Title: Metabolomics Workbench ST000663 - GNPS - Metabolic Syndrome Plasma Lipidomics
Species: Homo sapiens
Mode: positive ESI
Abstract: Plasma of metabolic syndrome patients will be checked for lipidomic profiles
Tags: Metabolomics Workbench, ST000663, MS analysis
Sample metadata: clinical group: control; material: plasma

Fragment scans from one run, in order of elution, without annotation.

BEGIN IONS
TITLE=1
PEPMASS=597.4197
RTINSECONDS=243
149.140 1
211.068 1
219.179 2
261.114 1
282.246 1
317.177 11
319.171 1
319.184 1
319.196 1
331.194 1
335.186 2
337.209 1
349.165 1
387.009 1
390.948 1
433.303 1
477.320 2
493.313 1
516.487 1
535.094 1
537.315 1
537.375 4
544.466 1
544.495 1
561.481 7
561.507 1
562.495 16
579.426 1
595.545 1
597.419 100
END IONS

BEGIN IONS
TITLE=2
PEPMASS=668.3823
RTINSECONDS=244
119.086 27
131.091 4
135.079 4
195.115 8
207.114 3
209.131 14
235.146 9
235.159 13
237.162 100
252.145 4
279.132 17
309.145 13
413.194 34
415.218 5
651.374 80
668.385 56
END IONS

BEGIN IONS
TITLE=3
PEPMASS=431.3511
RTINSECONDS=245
85.102 16
114.093 5
156.141 6
167.067 32
174.144 6
174.155 18
175.149 6
193.083 10
297.280 39
298.284 100
413.371 19
414.267 9
431.356 93
END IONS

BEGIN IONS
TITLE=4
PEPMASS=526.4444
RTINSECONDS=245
88.113 100
133.082 13
136.062 16
177.116 10
327.200 20
413.271 6
473.426 10
END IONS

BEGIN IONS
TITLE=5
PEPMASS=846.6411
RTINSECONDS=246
391.283 11
439.339 5
456.368 9
829.612 100
846.642 43
END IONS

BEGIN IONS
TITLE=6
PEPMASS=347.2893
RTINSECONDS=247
98.981 3
139.010 7
165.032 3
243.010 10
287.034 3
311.121 5
347.292 100
END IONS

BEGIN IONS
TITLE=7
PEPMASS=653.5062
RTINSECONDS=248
119.083 1
169.213 2
262.983 6
289.256 3
413.268 8
457.295 4
465.218 2
489.248 6
519.376 3
593.388 6
593.425 9
593.459 2
617.400 4
636.388 2
653.506 100
END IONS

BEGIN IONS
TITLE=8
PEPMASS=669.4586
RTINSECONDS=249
119.084 17
120.087 5
135.079 4
184.070 4
219.174 100
237.166 26
238.166 16
279.090 30
413.189 5
414.202 7
416.212 12
427.224 5
428.360 3
532.259 3
532.284 3
596.363 26
633.407 4
652.371 34
669.453 45
END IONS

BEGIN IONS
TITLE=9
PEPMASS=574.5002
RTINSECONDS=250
97.106 5
119.087 4
149.129 5
161.130 18
162.135 9
195.168 5
205.185 9
209.189 4
213.179 6
219.208 4
247.240 6
283.264 4
297.283 7
319.337 4
325.318 5
401.401 9
401.423 4
419.422 38
437.433 93
437.469 9
465.427 52
483.448 7
521.425 6
521.460 6
539.442 7
539.466 33
539.500 5
557.428 11
557.479 100
574.500 6
END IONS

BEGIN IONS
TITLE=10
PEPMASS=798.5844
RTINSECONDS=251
149.023 21
167.033 6
261.147 4
279.159 9
391.284 100
798.572 10
END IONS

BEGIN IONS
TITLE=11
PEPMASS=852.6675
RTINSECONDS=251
166.085 4
391.279 3
413.263 4
427.356 5
444.380 43
445.368 5
461.364 4
462.364 7
462.392 100
792.336 4
852.677 11
END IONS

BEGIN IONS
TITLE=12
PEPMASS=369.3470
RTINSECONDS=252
57.070 2
67.056 3
71.090 4
85.065 3
98.982 6
147.114 4
158.999 2
164.955 14
175.147 3
187.043 2
221.007 4
256.186 10
259.253 4
266.980 40
273.258 4
316.229 2
324.324 26
327.076 15
334.208 4
351.258 30
352.113 5
352.207 16
369.349 100
END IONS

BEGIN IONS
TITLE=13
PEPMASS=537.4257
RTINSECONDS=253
59.063 13
59.072 5
149.047 3
281.046 13
282.049 23
337.206 7
355.211 1
371.100 1
393.299 2
393.321 2
417.167 6
429.368 10
434.989 2
477.287 4
477.318 18
477.350 3
478.106 5
520.444 1
537.424 100
END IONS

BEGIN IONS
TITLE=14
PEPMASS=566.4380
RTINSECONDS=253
88.114 24
149.028 4
149.132 3
287.271 4
369.350 100
479.376 5
513.431 4
549.325 3
566.431 19
END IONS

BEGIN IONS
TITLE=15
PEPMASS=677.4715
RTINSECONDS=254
149.025 7
297.106 5
299.133 13
563.415 21
581.435 7
617.440 100
677.476 89
END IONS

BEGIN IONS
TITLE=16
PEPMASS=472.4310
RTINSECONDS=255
102.127 39
149.023 11
245.139 7
297.282 6
351.252 37
352.258 100
369.265 6
370.271 43
409.400 4
412.259 7
412.275 12
412.295 4
413.254 9
413.272 22
414.269 34
455.361 16
END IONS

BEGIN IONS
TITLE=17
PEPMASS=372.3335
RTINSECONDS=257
57.074 5
59.065 7
101.059 11
111.041 8
114.140 3
129.054 38
130.055 7
130.064 10
135.119 3
147.064 4
242.179 14
260.195 5
327.208 11
355.113 100
355.190 8
355.216 11
372.335 28
END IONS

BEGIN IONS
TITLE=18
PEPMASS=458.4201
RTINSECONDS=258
88.113 64
152.074 3
156.033 8
173.041 20
174.043 7
219.116 8
275.090 7
285.163 4
285.178 7
286.175 5
315.174 7
397.281 5
398.292 100
398.315 11
416.305 14
440.348 11
441.314 25
END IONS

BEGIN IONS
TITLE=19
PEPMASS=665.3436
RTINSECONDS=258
119.086 18
133.064 19
235.148 3
237.160 35
279.122 11
307.116 15
411.187 18
429.185 15
441.180 15
545.255 8
605.418 6
606.015 3
656.497 2
665.338 100
END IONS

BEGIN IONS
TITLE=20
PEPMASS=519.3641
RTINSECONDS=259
129.056 3
177.050 8
193.048 2
347.293 8
398.973 2
413.245 4
413.270 16
414.987 5
459.341 16
501.350 55
519.367 100
END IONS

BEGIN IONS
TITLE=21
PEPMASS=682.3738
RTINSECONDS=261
119.086 22
133.064 26
235.150 7
237.163 26
279.122 8
307.115 17
411.179 16
429.200 5
441.197 12
531.272 24
545.254 15
665.341 100
682.365 6
END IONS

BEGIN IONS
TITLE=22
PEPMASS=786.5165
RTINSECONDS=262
59.064 13
184.072 32
219.174 4
249.071 5
261.142 8
379.202 4
379.221 4
396.285 8
601.515 2
654.514 4
726.436 13
786.514 100
END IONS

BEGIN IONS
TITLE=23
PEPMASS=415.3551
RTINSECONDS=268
57.081 6
88.114 6
119.086 20
133.063 4
151.074 12
154.930 9
155.068 4
162.949 3
163.076 5
171.007 7
190.911 7
196.915 6
205.126 6
206.935 5
214.958 6
256.967 12
266.901 6
266.965 4
267.122 4
274.980 12
275.095 6
295.194 6
301.146 18
302.136 8
302.151 9
303.084 20
303.129 5
303.151 14
354.902 12
355.088 7
356.238 3
397.294 9
397.306 13
398.230 5
398.318 14
415.357 100
END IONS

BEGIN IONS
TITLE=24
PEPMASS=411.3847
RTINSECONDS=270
69.075 6
71.088 13
74.097 2
83.086 4
88.113 8
95.088 3
109.103 3
111.117 3
113.136 12
114.132 3
135.112 3
147.117 3
149.023 72
150.028 71
151.026 12
155.105 4
167.031 9
246.944 4
262.157 4
275.275 13
280.165 16
293.284 14
311.294 9
333.174 5
337.254 5
375.357 10
376.233 10
393.378 13
394.226 66
394.285 3
394.299 18
411.388 100
END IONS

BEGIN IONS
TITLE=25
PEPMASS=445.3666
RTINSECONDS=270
57.070 2
71.088 2
139.080 2
151.075 3
163.074 3
165.093 8
167.070 9
175.090 3
177.093 2
189.092 3
191.104 8
203.106 8
205.120 8
221.118 11
245.150 4
296.995 1
307.310 5
312.300 6
342.047 4
343.059 2
399.331 11
399.356 1
415.348 5
417.352 3
427.353 38
427.396 3
428.306 8
429.108 3
445.364 100
END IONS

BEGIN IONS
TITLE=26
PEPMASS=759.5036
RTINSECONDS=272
177.129 8
184.072 18
219.174 77
504.099 3
630.378 4
742.462 10
742.484 14
759.499 100
END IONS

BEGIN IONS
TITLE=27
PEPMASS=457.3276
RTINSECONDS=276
125.001 1
155.032 8
173.038 5
216.950 4
256.968 5
275.079 7
275.089 1
276.924 5
285.162 7
285.179 3
300.963 4
303.175 6
336.942 1
354.984 3
397.290 41
415.292 10
457.332 100
END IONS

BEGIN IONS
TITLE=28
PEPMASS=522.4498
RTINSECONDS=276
88.113 5
165.093 8
417.366 4
427.353 14
445.367 60
487.377 100
522.454 5
END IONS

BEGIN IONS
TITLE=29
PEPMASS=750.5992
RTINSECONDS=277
163.077 6
184.071 3
296.148 3
343.165 6
360.178 12
391.273 5
413.266 100
716.471 5
733.420 4
END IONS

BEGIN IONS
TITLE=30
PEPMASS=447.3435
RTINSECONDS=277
97.100 10
139.040 34
167.068 37
181.048 39
181.067 26
387.034 19
429.332 100
430.401 80
END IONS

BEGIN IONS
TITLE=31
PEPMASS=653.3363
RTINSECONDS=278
342.005 8
401.195 16
447.162 100
636.384 21
END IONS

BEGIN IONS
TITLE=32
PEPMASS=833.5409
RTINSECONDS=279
163.111 3
179.107 1
213.092 1
217.158 5
219.174 21
220.093 1
260.165 2
306.111 1
346.178 3
364.174 1
417.156 12
468.209 2
486.237 3
490.475 1
498.222 3
519.196 2
524.275 10
562.327 4
564.335 2
564.373 1
575.260 1
580.329 1
592.267 17
631.317 2
648.324 11
686.351 1
686.375 1
686.396 2
704.382 8
742.434 4
760.460 1
770.521 1
798.480 1
798.506 5
816.524 4
833.538 100
END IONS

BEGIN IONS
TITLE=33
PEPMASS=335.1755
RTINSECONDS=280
57.074 14
129.068 16
149.026 37
159.091 24
193.041 19
213.162 38
215.144 34
243.177 68
256.963 51
256.978 22
265.139 46
265.160 8
271.210 100
279.117 88
295.174 24
END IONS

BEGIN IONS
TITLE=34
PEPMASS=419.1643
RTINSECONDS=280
57.070 1
57.081 1
71.088 3
117.016 3
147.120 6
148.123 2
149.024 20
167.030 5
223.042 1
224.053 2
230.010 4
231.009 11
271.204 1
275.158 3
275.167 1
279.120 13
280.104 4
293.164 5
337.181 10
363.079 3
419.167 100
END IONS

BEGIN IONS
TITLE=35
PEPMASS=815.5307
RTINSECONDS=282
184.073 7
185.073 3
195.038 16
219.174 42
334.173 6
362.172 4
397.311 3
552.337 9
643.285 12
719.260 1
755.267 4
770.515 15
797.518 4
798.535 6
815.527 100
END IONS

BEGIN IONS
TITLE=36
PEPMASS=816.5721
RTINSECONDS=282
116.969 1
184.074 18
195.038 6
196.088 2
219.171 9
220.179 3
334.174 4
335.182 3
345.204 3
362.166 2
457.319 4
457.337 4
553.342 3
621.307 7
638.340 3
639.533 1
643.308 1
728.488 3
771.502 4
771.514 6
782.537 2
782.560 2
782.614 2
798.570 6
799.514 8
799.594 6
816.564 100
END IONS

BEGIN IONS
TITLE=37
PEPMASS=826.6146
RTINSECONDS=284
149.031 10
184.074 43
205.171 5
206.154 5
271.205 5
275.170 5
391.274 23
391.288 18
419.318 37
549.477 6
621.306 38
622.309 23
623.329 8
641.513 8
644.277 13
705.303 23
706.298 41
706.320 7
720.291 9
722.250 20
724.327 18
765.344 21
766.342 7
766.369 9
766.418 9
784.358 12
808.591 100
809.503 12
END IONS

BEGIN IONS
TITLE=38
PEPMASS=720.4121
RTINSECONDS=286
83.086 1
100.113 10
184.072 14
185.076 2
325.091 1
368.098 1
389.064 1
409.138 1
509.187 2
621.304 9
660.255 1
678.253 1
698.270 1
698.293 1
701.566 1
702.544 1
718.084 2
720.414 100
END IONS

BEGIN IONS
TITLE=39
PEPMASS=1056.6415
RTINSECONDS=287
509.183 4
565.245 8
621.309 100
638.335 35
1056.639 11
END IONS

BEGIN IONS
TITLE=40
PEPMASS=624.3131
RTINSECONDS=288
223.050 3
224.054 4
225.059 2
243.071 1
246.997 1
271.205 2
273.209 2
279.113 3
280.110 1
281.121 4
282.127 1
298.130 2
335.169 1
335.188 1
336.178 3
337.188 1
338.185 2
398.071 1
400.051 1
434.166 1
435.137 1
436.168 1
453.121 1
454.111 1
454.128 2
455.127 6
456.132 7
510.185 3
510.203 1
511.195 11
512.195 15
566.242 1
567.249 5
568.259 15
622.320 2
624.315 100
END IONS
